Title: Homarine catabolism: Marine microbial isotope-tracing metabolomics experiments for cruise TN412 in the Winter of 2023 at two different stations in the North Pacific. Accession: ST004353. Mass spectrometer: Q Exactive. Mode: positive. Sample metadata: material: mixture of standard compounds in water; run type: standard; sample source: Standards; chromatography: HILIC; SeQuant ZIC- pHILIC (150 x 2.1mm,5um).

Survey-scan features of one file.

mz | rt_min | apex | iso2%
209.973 | 0.35 | 9.2e4 | -
104.009 | 0.35 | 8.4e4 | -
215.088 | 0.35 | 6.2e4 | -
108.081 | 0.37 | 1.1e5 | -
110.097 | 0.37 | 6.8e4 | -
60.082 | 0.38 | 1.2e5 | -
813.777 | 0.38 | 1.1e5 | -
509.850 | 0.38 | 7.8e4 | -
519.838 | 0.40 | 1.9e5 | -
129.031 | 0.40 | 9.6e4 | -
149.117 | 0.40 | 7.8e4 | -
172.116 | 0.40 | 6.0e4 | -
611.868 | 0.41 | 9.6e4 | -
212.074 | 0.41 | 9.3e4 | -
113.118 | 0.43 | 6.7e4 | -
517.866 | 0.43 | 6.2e4 | -
854.294 | 0.44 | 1.1e5 | -
286.213 | 0.46 | 7.7e4 | -
382.905 | 0.46 | 5.5e4 | -
686.331 | 0.47 | 9.4e4 | -
696.852 | 0.47 | 7.0e4 | -
812.304 | 0.49 | 1.4e5 | -
400.916 | 0.49 | 8.7e4 | -
801.314 | 0.49 | 7.5e4 | -
186.957 | 0.49 | 7.3e4 | -
718.835 | 0.49 | 6.1e4 | -
128.845 | 0.49 | 5.9e4 | -
67.055 | 0.50 | 5.3e4 | -
67.042 | 0.54 | 6.2e4 | -
465.853 | 0.55 | 7.2e4 | -
129.031 | 0.58 | 7.8e4 | -
436.342 | 0.58 | 5.6e4 | -
82.066 | 0.58 | 5.5e4 | -
285.200 | 0.58 | 5.4e4 | -
210.058 | 0.58 | 5.4e4 | -
404.887 | 0.61 | 6.9e4 | -
68.050 | 0.61 | 5.1e4 | -
84.056 | 0.61 | 4.7e4 | -
466.888 | 0.64 | 7.5e4 | -
895.784 | 0.64 | 5.2e4 | -
686.331 | 0.64 | 4.9e4 | -
129.335 | 0.66 | 8.3e4 | -
342.107 | 0.66 | 7.7e4 | -
831.813 | 0.66 | 6.2e4 | -
180.160 | 0.66 | 5.6e4 | -
123.998 | 0.66 | 4.2e4 | -
102.975 | 0.67 | 5.9e4 | -
104.009 | 0.69 | 7.4e4 | -
141.139 | 0.69 | 5.8e4 | -
128.877 | 0.71 | 5.7e4 | -
98.072 | 0.72 | 2.2e5 | -
112.076 | 0.72 | 1.5e5 | -
101.071 | 0.72 | 1.3e5 | -
125.082 | 0.72 | 7.7e4 | -
106.972 | 0.74 | 5.7e4 | -
499.829 | 0.74 | 5.1e4 | -
253.924 | 0.75 | 1.2e5 | -
520.355 | 0.75 | 6.7e4 | -
553.815 | 0.75 | 6.2e4 | -
497.856 | 0.75 | 5.7e4 | -
210.059 | 0.75 | 5.0e4 | -
359.888 | 0.77 | 7.8e4 | -
103.087 | 0.77 | 5.7e4 | -
739.814 | 0.77 | 5.6e4 | -
213.931 | 0.78 | 6.1e4 | -
129.062 | 0.78 | 4.4e4 | -
108.081 | 0.80 | 3.8e4 | -
506.881 | 0.81 | 5.8e4 | -
358.234 | 0.81 | 5.3e4 | -
111.056 | 0.81 | 5.0e4 | -
528.887 | 0.81 | 4.8e4 | -
791.794 | 0.83 | 7.4e4 | -
398.841 | 0.83 | 7.1e4 | -
127.073 | 0.83 | 5.4e4 | -
235.081 | 0.83 | 4.3e4 | -
77.039 | 0.83 | 3.1e4 | -
340.268 | 0.84 | 7.2e4 | -
698.764 | 0.84 | 6.0e4 | -
728.322 | 0.84 | 4.5e4 | -
362.023 | 0.86 | 9.8e4 | -
621.857 | 0.86 | 5.0e4 | -
381.905 | 0.88 | 5.2e4 | -
94.046 | 0.88 | 5.1e4 | -
129.031 | 0.91 | 9.9e4 | -
105.045 | 0.91 | 5.7e4 | -
465.887 | 0.91 | 4.5e4 | -
186.957 | 0.91 | 4.2e4 | -
112.175 | 0.92 | 7.8e4 | -
425.859 | 0.92 | 6.2e4 | -
436.343 | 0.92 | 5.6e4 | -
313.176 | 0.92 | 4.9e4 | -
128.876 | 0.92 | 4.9e4 | -
215.077 | 0.92 | 4.9e4 | -
297.042 | 0.92 | 4.8e4 | -
801.814 | 0.92 | 4.2e4 | -
707.812 | 0.94 | 4.4e4 | -
400.916 | 0.95 | 7.0e4 | -
164.921 | 0.95 | 5.6e4 | -
113.071 | 0.95 | 4.1e4 | -
354.099 | 0.97 | 1.3e5 | -
226.905 | 0.97 | 5.4e4 | -
158.137 | 0.97 | 5.0e4 | -
115.095 | 0.97 | 4.2e4 | -
101.108 | 0.97 | 4.1e4 | -
116.127 | 0.97 | 3.9e4 | -
338.056 | 0.97 | 2.9e4 | -
97.085 | 0.98 | 4.9e4 | -
117.066 | 0.98 | 4.9e4 | -
95.019 | 0.98 | 3.5e4 | -
112.421 | 1.00 | 4.9e4 | -
129.062 | 1.00 | 3.2e4 | -
228.196 | 1.00 | 2.9e4 | -
665.820 | 1.01 | 4.5e4 | -
184.181 | 1.01 | 3.2e4 | -
88.113 | 1.03 | 1.1e5 | -
270.038 | 1.03 | 4.7e4 | -
228.232 | 1.03 | 3.9e4 | -
105.045 | 1.05 | 4.6e4 | -
717.832 | 1.06 | 3.9e4 | -
60.082 | 1.06 | 3.4e4 | -
159.149 | 1.08 | 5.0e4 | -
520.356 | 1.08 | 3.5e4 | -
185.115 | 1.08 | 3.1e4 | -
84.081 | 1.08 | 2.8e4 | -
252.025 | 1.09 | 8.3e4 | -
144.928 | 1.09 | 6.3e4 | -
283.103 | 1.09 | 4.0e4 | -
294.952 | 1.11 | 2.2e5 | -
473.198 | 1.11 | 1.8e5 | -
334.944 | 1.11 | 1.2e5 | -
436.343 | 1.11 | 4.9e4 | -
384.403 | 1.12 | 6.9e4 | -
559.856 | 1.12 | 6.6e4 | -
107.071 | 1.12 | 4.0e4 | -
853.794 | 1.14 | 4.3e4 | -
705.838 | 1.14 | 3.5e4 | -
335.978 | 1.15 | 4.7e4 | -
392.288 | 1.15 | 4.1e4 | -
158.154 | 1.17 | 3.7e4 | -
215.088 | 1.21 | 4.1e4 | -
147.959 | 1.21 | 4.1e4 | -
112.421 | 1.21 | 4.1e4 | -
425.859 | 1.21 | 3.5e4 | -
540.375 | 1.23 | 8.7e4 | -
429.279 | 1.23 | 4.3e4 | -
188.027 | 1.23 | 4.2e4 | -
128.574 | 1.23 | 3.9e4 | -
129.335 | 1.23 | 3.7e4 | -
462.917 | 1.23 | 3.1e4 | -
256.059 | 1.24 | 9.5e4 | -
184.181 | 1.24 | 4.3e4 | -
405.200 | 1.24 | 4.0e4 | -
112.200 | 1.24 | 3.6e4 | -
354.895 | 1.24 | 3.3e4 | -
112.175 | 1.27 | 5.4e4 | -
106.972 | 1.27 | 4.5e4 | -
357.989 | 1.27 | 3.5e4 | -
89.072 | 1.29 | 4.4e4 | -
569.098 | 1.29 | 4.3e4 | -
85.077 | 1.30 | 2.4e5 | -
103.087 | 1.30 | 9.9e4 | -
564.143 | 1.30 | 6.5e4 | -
115.095 | 1.30 | 4.0e4 | -
696.822 | 1.30 | 3.9e4 | -
105.045 | 1.30 | 3.9e4 | -
420.867 | 1.30 | 3.4e4 | -
527.886 | 1.30 | 3.2e4 | -
106.066 | 1.30 | 3.0e4 | -
310.062 | 1.30 | 2.9e4 | -
460.270 | 1.32 | 6.3e4 | -
592.174 | 1.32 | 5.4e4 | -
91.042 | 1.32 | 4.0e4 | -
294.874 | 1.32 | 3.9e4 | -
366.249 | 1.32 | 3.7e4 | -
297.913 | 1.32 | 3.6e4 | -
506.880 | 1.32 | 3.5e4 | -
284.295 | 1.32 | 3.5e4 | -
143.154 | 1.32 | 3.3e4 | -
159.030 | 1.32 | 3.1e4 | -
195.088 | 1.35 | 2.5e4 | -
324.217 | 1.37 | 3.3e4 | -
94.046 | 1.37 | 3.1e4 | -
210.058 | 1.38 | 5.3e4 | -
332.869 | 1.38 | 4.8e4 | -
317.997 | 1.38 | 3.5e4 | -
117.066 | 1.40 | 3.2e4 | -
415.092 | 1.41 | 5.4e4 | -
283.067 | 1.41 | 4.8e4 | -
213.931 | 1.41 | 4.7e4 | -
66.035 | 1.41 | 3.4e4 | -
322.223 | 1.43 | 9.5e4 | -
122.071 | 1.43 | 7.8e4 | -
137.082 | 1.43 | 7.5e4 | -
140.082 | 1.43 | 7.2e4 | -
369.135 | 1.43 | 4.4e4 | -
191.118 | 1.43 | 4.3e4 | -
333.080 | 1.43 | 3.9e4 | -
862.812 | 1.43 | 3.5e4 | -
459.056 | 1.44 | 2.3e5 | -
356.156 | 1.44 | 1.0e5 | -
265.056 | 1.44 | 6.8e4 | -
161.096 | 1.44 | 4.6e4 | -
405.199 | 1.44 | 4.1e4 | -
358.234 | 1.44 | 3.8e4 | -
319.905 | 1.44 | 3.3e4 | -
230.140 | 1.44 | 2.7e4 | -
306.191 | 1.46 | 1.1e5 | -
439.069 | 1.46 | 5.9e4 | -
133.032 | 1.46 | 4.3e4 | -
370.136 | 1.46 | 3.7e4 | -
643.839 | 1.46 | 3.1e4 | -
396.260 | 1.47 | 1.5e5 | -
394.244 | 1.47 | 1.5e5 | -
481.038 | 1.47 | 7.8e4 | -
438.077 | 1.47 | 7.0e4 | -
408.223 | 1.47 | 6.1e4 | -
685.830 | 1.47 | 5.3e4 | -
348.165 | 1.47 | 4.9e4 | -
267.952 | 1.47 | 4.1e4 | -
231.123 | 1.47 | 4.0e4 | -
227.125 | 1.47 | 3.9e4 | -
106.066 | 1.47 | 3.4e4 | -
782.775 | 1.47 | 3.1e4 | -
264.144 | 1.49 | 4.9e4 | -
400.244 | 1.49 | 4.2e4 | -
112.025 | 1.49 | 2.8e4 | -
340.042 | 1.49 | 2.6e4 | -
292.176 | 1.50 | 2.6e5 | -
357.189 | 1.50 | 1.6e5 | -
424.291 | 1.50 | 4.6e4 | -
335.978 | 1.50 | 4.4e4 | -
105.045 | 1.50 | 3.7e4 | -
216.095 | 1.50 | 3.7e4 | -
115.095 | 1.50 | 2.9e4 | -
248.113 | 1.52 | 1.6e5 | -
276.144 | 1.52 | 1.2e5 | -
205.144 | 1.52 | 9.7e4 | -
263.168 | 1.52 | 9.5e4 | -
235.137 | 1.52 | 9.5e4 | -
129.055 | 1.52 | 7.4e4 | -
240.092 | 1.52 | 3.9e4 | -
292.014 | 1.52 | 3.7e4 | -
357.152 | 1.52 | 3.4e4 | -
380.228 | 1.53 | 3.1e5 | -
335.207 | 1.53 | 1.7e5 | -
71.050 | 1.53 | 1.1e5 | -
218.110 | 1.53 | 6.1e4 | -
187.097 | 1.53 | 5.3e4 | -
350.218 | 1.53 | 3.6e4 | -
122.097 | 1.53 | 3.3e4 | -
173.081 | 1.55 | 1.7e5 | -
336.238 | 1.55 | 1.4e5 | -
234.097 | 1.55 | 1.2e5 | -
394.207 | 1.55 | 1.1e5 | -
217.160 | 1.55 | 9.7e4 | -
291.180 | 1.55 | 7.7e4 | -
261.133 | 1.55 | 6.1e4 | -
262.129 | 1.55 | 6.0e4 | -
106.053 | 1.55 | 2.7e4 | -
241.105 | 1.56 | 2.5e5 | -
251.185 | 1.56 | 2.4e5 | -
190.107 | 1.56 | 1.9e5 | -
285.140 | 1.56 | 4.9e4 | -
206.103 | 1.56 | 4.5e4 | -
250.129 | 1.56 | 2.5e4 | -
225.074 | 1.58 | 2.3e5 | -
268.212 | 1.58 | 1.5e5 | -
151.097 | 1.58 | 1.3e5 | -
204.123 | 1.58 | 6.2e4 | -
277.155 | 1.58 | 5.9e4 | -
113.060 | 1.58 | 5.8e4 | -
296.243 | 1.58 | 5.6e4 | -
218.139 | 1.58 | 5.3e4 | -
338.181 | 1.58 | 5.1e4 | -
262.173 | 1.58 | 4.6e4 | -
338.218 | 1.58 | 4.0e4 | -
366.213 | 1.59 | 1.7e5 | -
175.179 | 1.59 | 8.4e4 | -
348.202 | 1.59 | 8.2e4 | -
226.200 | 1.59 | 5.1e4 | -
158.154 | 1.59 | 5.1e4 | -
171.154 | 1.59 | 4.3e4 | -
378.176 | 1.59 | 3.5e4 | -
266.243 | 1.61 | 9.8e4 | -
89.060 | 1.61 | 8.8e4 | -
341.121 | 1.61 | 7.7e4 | -
220.133 | 1.61 | 5.4e4 | -
62.061 | 1.61 | 5.3e4 | -
293.179 | 1.61 | 4.4e4 | -
378.213 | 1.61 | 4.4e4 | -
422.265 | 1.61 | 4.2e4 | -
215.088 | 1.61 | 3.3e4 | -
126.092 | 1.61 | 3.3e4 | -
250.165 | 1.63 | 2.6e5 | -
227.089 | 1.63 | 2.4e5 | -
336.166 | 1.63 | 1.7e5 | -
229.141 | 1.63 | 1.2e5 | -
221.122 | 1.63 | 6.3e4 | -
286.213 | 1.63 | 5.1e4 | -
200.128 | 1.63 | 4.4e4 | -
261.071 | 1.63 | 4.3e4 | -
377.192 | 1.63 | 4.1e4 | -
101.108 | 1.63 | 3.3e4 | -
124.005 | 1.63 | 3.3e4 | -
246.134 | 1.64 | 3.0e5 | -
201.076 | 1.64 | 1.6e5 | -
102.055 | 1.64 | 1.5e5 | -
85.065 | 1.64 | 1.3e5 | -
307.113 | 1.64 | 9.8e4 | -
107.967 | 1.64 | 9.0e4 | -
738.812 | 1.64 | 7.7e4 | -
185.115 | 1.64 | 5.5e4 | -
129.091 | 1.64 | 5.2e4 | -
197.165 | 1.64 | 5.0e4 | -
460.269 | 1.64 | 4.6e4 | -
226.905 | 1.64 | 4.2e4 | -
155.071 | 1.64 | 4.2e4 | -
205.107 | 1.64 | 3.7e4 | -
123.958 | 1.64 | 2.8e4 | -
209.042 | 1.66 | 2.0e5 | -
103.039 | 1.66 | 1.3e5 | -
166.975 | 1.66 | 9.9e4 | -
245.113 | 1.66 | 7.3e4 | -
107.071 | 1.66 | 7.0e4 | -
614.812 | 1.66 | 5.3e4 | -
105.044 | 1.66 | 4.7e4 | -
279.093 | 1.66 | 4.3e4 | -
213.931 | 1.66 | 3.4e4 | -
176.128 | 1.66 | 3.2e4 | -
66.035 | 1.66 | 3.1e4 | -
257.100 | 1.67 | 2.8e5 | -
324.202 | 1.67 | 1.1e5 | -
362.181 | 1.67 | 9.1e4 | -
180.160 | 1.67 | 7.2e4 | -
165.195 | 1.67 | 6.4e4 | -
884.794 | 1.67 | 4.5e4 | -
197.117 | 1.67 | 3.9e4 | -
151.179 | 1.69 | 6.6e4 | -
86.032 | 1.69 | 4.3e4 | -
306.155 | 1.69 | 4.0e4 | -
380.192 | 1.70 | 7.7e4 | -
340.176 | 1.70 | 6.4e4 | -
98.061 | 1.70 | 4.4e4 | -
149.117 | 1.72 | 7.9e4 | -
293.097 | 1.73 | 2.2e5 | -
243.084 | 1.73 | 1.6e5 | -
216.123 | 1.73 | 1.2e5 | -
333.090 | 1.73 | 1.0e5 | -
334.186 | 1.73 | 8.9e4 | -
218.111 | 1.73 | 6.8e4 | -
142.123 | 1.73 | 4.2e4 | -
125.090 | 1.73 | 3.6e4 | -
266.160 | 1.75 | 2.7e5 | -
188.092 | 1.75 | 1.9e5 | -
322.150 | 1.75 | 1.8e5 | -
158.081 | 1.75 | 8.9e4 | -
327.105 | 1.75 | 8.2e4 | -
383.030 | 1.75 | 5.8e4 | -
399.061 | 1.75 | 5.3e4 | -
112.175 | 1.75 | 3.4e4 | -
420.146 | 1.75 | 3.0e4 | -
317.059 | 1.76 | 1.1e5 | -
122.097 | 1.76 | 6.4e4 | -
276.181 | 1.76 | 4.1e4 | -
277.066 | 1.78 | 2.0e5 | -
156.138 | 1.78 | 1.8e5 | -
436.343 | 1.78 | 4.7e4 | -
363.176 | 1.78 | 4.4e4 | -
195.006 | 1.78 | 3.4e4 | -
215.164 | 1.78 | 2.6e4 | -
129.055 | 1.79 | 1.4e5 | -
128.107 | 1.79 | 1.0e5 | -
229.172 | 1.79 | 7.8e4 | -
516.978 | 1.79 | 6.1e4 | -
349.013 | 1.81 | 2.7e5 | -
367.024 | 1.81 | 2.0e5 | -
147.065 | 1.81 | 1.8e5 | -
101.024 | 1.81 | 1.7e5 | -
432.995 | 1.81 | 1.6e5 | -
241.105 | 1.81 | 1.2e5 | -
216.988 | 1.81 | 1.1e5 | -
494.996 | 1.81 | 1.0e5 | -
454.977 | 1.81 | 7.9e4 | -
300.093 | 1.81 | 7.2e4 | -
283.067 | 1.81 | 5.6e4 | -
389.005 | 1.81 | 4.2e4 | -
484.899 | 1.81 | 4.1e4 | -
336.326 | 1.81 | 4.0e4 | -
204.095 | 1.81 | 2.7e4 | -
264.181 | 1.82 | 2.3e5 | -
132.132 | 1.82 | 1.9e5 | -
136.157 | 1.82 | 1.6e5 | -
328.125 | 1.82 | 1.4e5 | -
275.113 | 1.82 | 9.5e4 | -
182.222 | 1.82 | 8.4e4 | -
135.102 | 1.82 | 6.4e4 | -
263.087 | 1.82 | 5.4e4 | -
269.100 | 1.82 | 5.3e4 | -
229.107 | 1.82 | 4.8e4 | -
276.915 | 1.82 | 4.2e4 | -
